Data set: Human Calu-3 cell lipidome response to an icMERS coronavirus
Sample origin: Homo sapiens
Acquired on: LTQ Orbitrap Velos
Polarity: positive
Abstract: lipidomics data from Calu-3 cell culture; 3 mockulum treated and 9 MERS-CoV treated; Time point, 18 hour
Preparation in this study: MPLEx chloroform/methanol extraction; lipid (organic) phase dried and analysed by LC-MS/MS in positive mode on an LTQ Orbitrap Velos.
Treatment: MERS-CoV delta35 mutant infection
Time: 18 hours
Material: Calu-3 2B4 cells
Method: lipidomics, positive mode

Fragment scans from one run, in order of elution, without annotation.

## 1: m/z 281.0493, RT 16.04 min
95.0193 (21), 123.1149 (20), 128.1333 (25), 137.0637 (20), 142.0129 (24), 151.0749 (28), 155.0723 (32), 163.1762 (21), 165.1127 (43), 170.1561 (25), 179.1053 (31), 184.1310 (33), 221.1794 (28), 245.2093 (363), 246.2318 (198), 263.2457 (999), 264.2487 (553)

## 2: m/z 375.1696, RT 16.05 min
263.0464 (446), 319.1088 (999), 375.1716 (603)

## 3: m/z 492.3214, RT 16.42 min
96.0520 (38), 116.9675 (290), 117.8668 (44), 118.1388 (43), 119.0139 (35), 121.8539 (41), 128.9534 (73), 195.0357 (999), 233.1326 (40), 249.9643 (44), 363.1691 (66), 380.1682 (55), 380.2449 (61), 384.7687 (44), 393.1484 (38), 413.1599 (46), 419.2260 (44), 445.3584 (53), 483.5337 (41)

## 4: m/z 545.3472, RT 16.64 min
104.1066 (384), 105.1096 (52), 184.0729 (999), 185.0765 (160), 527.3314 (72), 545.3516 (145)

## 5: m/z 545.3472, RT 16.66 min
167.9347 (24), 184.0089 (210), 185.1070 (62), 249.0385 (21), 317.2887 (22), 318.3581 (40), 348.3780 (24), 443.5152 (35), 446.4203 (21), 457.2855 (31), 463.1996 (23), 469.4209 (30), 471.2596 (40), 483.4235 (20), 485.3410 (450), 487.4081 (122), 489.2553 (37), 500.7768 (27), 503.1623 (25), 509.5208 (35), 513.4794 (23), 526.4182 (163), 527.3863 (999), 528.4315 (127)

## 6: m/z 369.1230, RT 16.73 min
140.0975 (53), 211.0743 (42), 230.9724 (39), 235.1192 (43), 237.1504 (37), 247.1992 (50), 251.1686 (44), 255.1510 (42), 257.2847 (40), 279.1361 (613), 287.0389 (42), 291.1187 (429), 295.3165 (54), 297.2670 (240), 308.1727 (33), 309.1830 (163), 311.0576 (83), 313.0739 (222), 323.2837 (69), 325.1649 (94), 327.1978 (311), 332.3174 (33), 333.3555 (74), 334.2425 (54), 340.4144 (33), 350.3035 (211), 351.2677 (999), 352.3087 (147)

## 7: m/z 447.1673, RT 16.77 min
141.1056 (35), 158.9977 (48), 177.0057 (41), 215.1075 (113), 223.0127 (144), 241.0557 (69), 243.2586 (28), 258.9912 (203), 271.1888 (167), 279.0873 (263), 289.1978 (40), 335.1642 (984), 389.4341 (38), 391.1113 (999), 391.7744 (25), 429.3648 (77), 431.2195 (21)

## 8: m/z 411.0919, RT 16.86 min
97.1177 (28), 111.1174 (27), 114.0271 (29), 128.9538 (51), 149.0597 (108), 163.1111 (75), 217.0174 (252), 225.7892 (25), 238.2528 (61), 288.3412 (24), 298.2787 (27), 306.1141 (26), 339.2309 (165), 340.2333 (65), 350.0272 (26), 354.2548 (224), 355.2563 (107), 356.2310 (25), 395.2927 (378), 396.2968 (165), 411.0932 (999)

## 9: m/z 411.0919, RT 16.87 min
148.8770 (65), 163.1074 (78), 216.9689 (440), 256.2394 (66), 289.1791 (125), 321.3049 (66), 323.2728 (116), 326.2474 (56), 327.1264 (85), 333.1149 (59), 337.2541 (84), 339.3275 (88), 349.2414 (114), 351.2823 (207), 354.2747 (999), 355.2560 (463), 365.3890 (104), 367.3654 (85), 369.2893 (61), 375.2517 (129), 383.2244 (59), 392.3313 (380), 393.3913 (919), 394.3533 (346), 395.2937 (488), 396.4323 (162), 402.2354 (95), 402.9433 (172)

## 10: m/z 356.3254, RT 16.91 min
103.0423 (59), 175.1302 (63), 189.1220 (64), 227.2546 (84), 234.1859 (49), 264.2604 (47), 267.1027 (100), 268.1859 (693), 271.0154 (144), 279.1279 (69), 282.2948 (49), 286.2906 (61), 288.2587 (62), 296.3642 (226), 297.0451 (58), 300.3038 (331), 303.3505 (106), 311.3470 (115), 312.2852 (61), 314.2968 (105), 320.3579 (999), 321.2806 (188), 323.3534 (60), 328.2588 (77), 338.3272 (654), 339.3195 (430), 340.3282 (45), 341.3480 (112)

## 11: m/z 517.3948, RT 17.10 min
98.0959 (22), 140.1067 (35), 277.2130 (34), 362.2653 (26), 363.2736 (186), 388.2810 (179), 390.2968 (24), 431.3358 (999), 444.3434 (36), 461.3337 (52), 487.3982 (61), 517.3957 (282)

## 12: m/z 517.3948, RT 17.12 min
360.3879 (21), 362.2919 (55), 363.3043 (41), 364.3534 (236), 388.4407 (26), 390.3242 (58), 430.5271 (29), 431.4019 (999), 441.3875 (20), 444.4036 (27), 459.3983 (28), 461.3766 (273), 487.4493 (454), 499.4494 (89), 500.4377 (24)

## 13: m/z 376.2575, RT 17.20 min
137.0261 (41), 209.1846 (116), 219.1283 (51), 233.2650 (30), 235.1988 (37), 255.2113 (44), 275.1318 (35), 289.0988 (28), 291.0849 (69), 292.3082 (53), 293.1826 (658), 294.2076 (86), 295.0344 (30), 302.1597 (381), 304.3275 (30), 313.2083 (31), 316.0549 (154), 317.3880 (39), 318.2443 (63), 319.2586 (158), 320.1462 (999), 321.3065 (54), 330.3375 (56), 333.3054 (42), 340.3769 (32), 357.3754 (104), 358.3057 (763), 359.3433 (654)

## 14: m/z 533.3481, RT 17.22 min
177.1116 (45), 195.1122 (227), 339.3249 (54), 375.3994 (52), 379.4497 (41), 390.3941 (69), 392.3317 (78), 413.4712 (71), 414.8009 (43), 421.3844 (93), 431.3969 (53), 432.4746 (137), 441.4223 (334), 442.3788 (58), 445.3734 (64), 451.0292 (59), 473.0253 (124), 475.4541 (250), 477.3855 (196), 487.5824 (84), 488.4830 (326), 492.1744 (53), 497.5045 (77), 498.5566 (46), 507.1990 (46), 515.3596 (999), 516.4746 (308), 525.1661 (280)

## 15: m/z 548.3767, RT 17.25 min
128.9535 (143), 184.0730 (999), 199.8881 (68), 243.1182 (69), 281.1965 (193), 284.6919 (66), 313.2374 (84), 349.2585 (154), 350.2597 (342), 393.3195 (201), 394.3246 (319), 436.3275 (434), 462.3861 (490), 471.3181 (82), 487.2014 (82), 498.0411 (73)

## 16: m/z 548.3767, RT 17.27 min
184.0155 (64), 273.2136 (30), 281.2347 (28), 350.3425 (28), 393.3160 (50), 436.3300 (230), 461.4030 (28), 462.4131 (108), 463.3537 (22), 487.2981 (45), 492.3883 (23), 513.3508 (431), 530.3450 (163), 531.3648 (999)

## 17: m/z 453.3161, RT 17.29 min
174.1416 (39), 177.1525 (42), 217.1124 (37), 231.1275 (46), 259.1468 (68), 279.1667 (45), 303.9772 (35), 321.2798 (39), 323.3203 (37), 327.3371 (37), 340.1779 (38), 351.2830 (39), 367.7591 (42), 368.6587 (49), 372.2985 (41), 379.3666 (40), 381.3536 (256), 393.3630 (261), 394.4352 (44), 395.3501 (241), 397.3509 (76), 407.4364 (93), 409.3520 (37), 421.4847 (103), 425.4056 (58), 435.3770 (999), 436.4523 (627), 444.9602 (59)

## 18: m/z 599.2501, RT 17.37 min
175.0152 (33), 181.0258 (48), 184.0731 (83), 227.0465 (41), 231.0779 (20), 257.0574 (29), 283.1089 (102), 313.1197 (498), 369.1822 (191), 487.1271 (185), 543.1901 (999), 599.2524 (346)

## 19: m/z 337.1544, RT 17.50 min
123.0877 (47), 151.1076 (30), 169.0970 (28), 179.1796 (28), 181.1615 (27), 191.2129 (26), 195.0869 (27), 197.1205 (34), 211.1966 (58), 215.0840 (70), 223.1645 (30), 225.1826 (29), 245.2964 (45), 261.2866 (39), 263.2436 (106), 265.2890 (80), 267.2913 (37), 277.2944 (81), 279.2980 (112), 281.2691 (103), 283.3110 (25), 291.2813 (100), 295.3517 (61), 301.3418 (105), 309.2208 (37), 318.3778 (45), 319.3163 (999), 320.3877 (90)

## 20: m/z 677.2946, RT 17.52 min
184.1004 (28), 409.2630 (85), 410.3008 (30), 435.4646 (41), 438.2932 (27), 471.1866 (453), 472.2144 (67), 531.4440 (31), 537.6266 (29), 556.4028 (42), 564.5685 (73), 577.5612 (32), 592.2901 (143), 593.0717 (39), 595.2129 (37), 601.5002 (29), 617.4819 (51), 619.5491 (51), 621.2275 (999), 622.3230 (385), 629.5972 (29), 630.6503 (63), 633.0558 (93), 633.9877 (31), 647.3289 (33), 658.4926 (60), 659.5281 (175), 660.4074 (46)

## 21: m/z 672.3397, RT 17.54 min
173.0609 (40), 177.0986 (34), 231.1107 (27), 241.2055 (30), 432.9821 (26), 463.4163 (28), 465.4735 (39), 479.2821 (32), 535.7065 (29), 560.5621 (45), 561.2818 (53), 573.6466 (50), 574.5288 (29), 587.0627 (61), 590.2318 (30), 612.1763 (72), 614.3801 (89), 617.2176 (999), 625.4870 (35), 627.8400 (30), 628.6496 (60), 629.5319 (26), 637.3839 (110), 645.0852 (37), 651.2869 (27), 654.3509 (211), 655.5331 (623), 663.3219 (53)

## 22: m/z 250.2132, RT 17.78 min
71.0475 (49), 81.0243 (42), 109.1454 (71), 123.0719 (53), 124.0525 (39), 135.0951 (42), 138.0260 (53), 140.1479 (75), 149.0810 (40), 150.0789 (35), 151.1152 (108), 152.0573 (61), 164.9803 (73), 166.2082 (132), 175.2256 (46), 176.1676 (155), 177.1943 (55), 179.2129 (54), 180.2255 (82), 191.1493 (80), 192.0706 (46), 193.0707 (120), 194.1674 (208), 204.2049 (112), 215.1679 (306), 222.1579 (37), 232.1902 (575), 233.1898 (999)

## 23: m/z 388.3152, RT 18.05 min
128.9532 (117), 133.0859 (67), 181.1921 (34), 188.0266 (32), 231.8193 (38), 269.2469 (226), 364.8792 (45), 388.3175 (999)

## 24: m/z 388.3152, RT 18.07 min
182.0670 (39), 205.1947 (36), 220.2020 (51), 229.1909 (36), 255.1162 (43), 260.1887 (57), 269.3222 (215), 284.2146 (41), 288.2512 (72), 298.7990 (39), 302.9048 (40), 304.3201 (96), 314.2009 (36), 326.1972 (50), 328.3515 (142), 329.2961 (49), 330.2351 (135), 332.2571 (130), 342.4167 (38), 343.2366 (127), 344.2650 (48), 345.2458 (49), 352.1856 (82), 356.3774 (54), 370.2606 (618), 371.2940 (999), 373.2410 (60), 380.2898 (84)

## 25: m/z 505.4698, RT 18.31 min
147.1107 (21), 170.1906 (24), 177.1049 (35), 228.2374 (61), 243.1610 (125), 261.2233 (222), 278.2560 (999), 299.1382 (45), 363.3885 (67), 364.3474 (535), 417.3781 (21), 421.1571 (21), 423.2607 (27), 424.3422 (42), 431.3944 (23), 445.4183 (51), 447.1479 (73), 449.2240 (121), 473.3298 (24), 487.3977 (284), 488.4115 (611), 505.4710 (262)

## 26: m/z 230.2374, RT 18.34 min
57.0739 (57), 69.1011 (35), 71.0326 (55), 72.0281 (46), 74.0034 (96), 83.0924 (55), 84.0873 (37), 86.1067 (75), 88.0221 (999), 89.0507 (441), 100.0835 (93), 101.0948 (64), 102.0642 (755), 103.0487 (435), 116.0993 (317), 117.1286 (238), 130.1423 (113), 131.1024 (143), 144.0416 (79), 145.0871 (118), 150.0914 (44), 158.2038 (70), 159.1057 (76), 172.1645 (41), 173.1883 (91), 187.1707 (94), 192.2282 (44), 201.2030 (42)

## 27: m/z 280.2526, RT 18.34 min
138.1326 (48), 152.8962 (47), 166.0878 (116), 181.8959 (50), 245.2149 (226), 262.2239 (76), 263.2271 (999)

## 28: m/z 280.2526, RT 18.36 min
123.0505 (28), 124.0401 (26), 138.0441 (26), 151.0846 (21), 163.1661 (34), 164.0868 (40), 165.1880 (38), 170.0993 (22), 178.0964 (48), 179.0915 (34), 184.1608 (26), 210.1711 (26), 223.1445 (24), 224.1442 (25), 243.1679 (40), 244.1792 (157), 245.1827 (386), 261.2123 (22), 262.2100 (406), 263.1807 (999)

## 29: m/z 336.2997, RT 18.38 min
123.0526 (59), 137.0915 (53), 147.0853 (129), 152.0767 (62), 167.1331 (72), 178.1840 (81), 194.8983 (101), 199.9995 (97), 210.2513 (71), 212.0695 (48), 214.1169 (60), 217.2779 (58), 225.2118 (48), 241.2097 (49), 245.3081 (60), 252.2148 (65), 263.7487 (59), 266.2148 (158), 268.1658 (61), 273.3034 (383), 276.2088 (178), 280.2074 (416), 281.2334 (55), 291.3058 (173), 294.1346 (254), 300.3124 (97), 308.3542 (103), 318.3405 (999)

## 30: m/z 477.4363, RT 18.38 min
118.8859 (26), 128.0538 (32), 128.9529 (39), 151.9686 (29), 161.9523 (28), 193.0262 (30), 228.9220 (36), 243.1347 (82), 249.2014 (82), 250.2138 (999), 340.8496 (30), 341.3060 (52), 342.8527 (27), 361.9944 (38), 389.3146 (45), 393.0875 (49), 419.1443 (48), 419.3429 (37), 459.3419 (63)
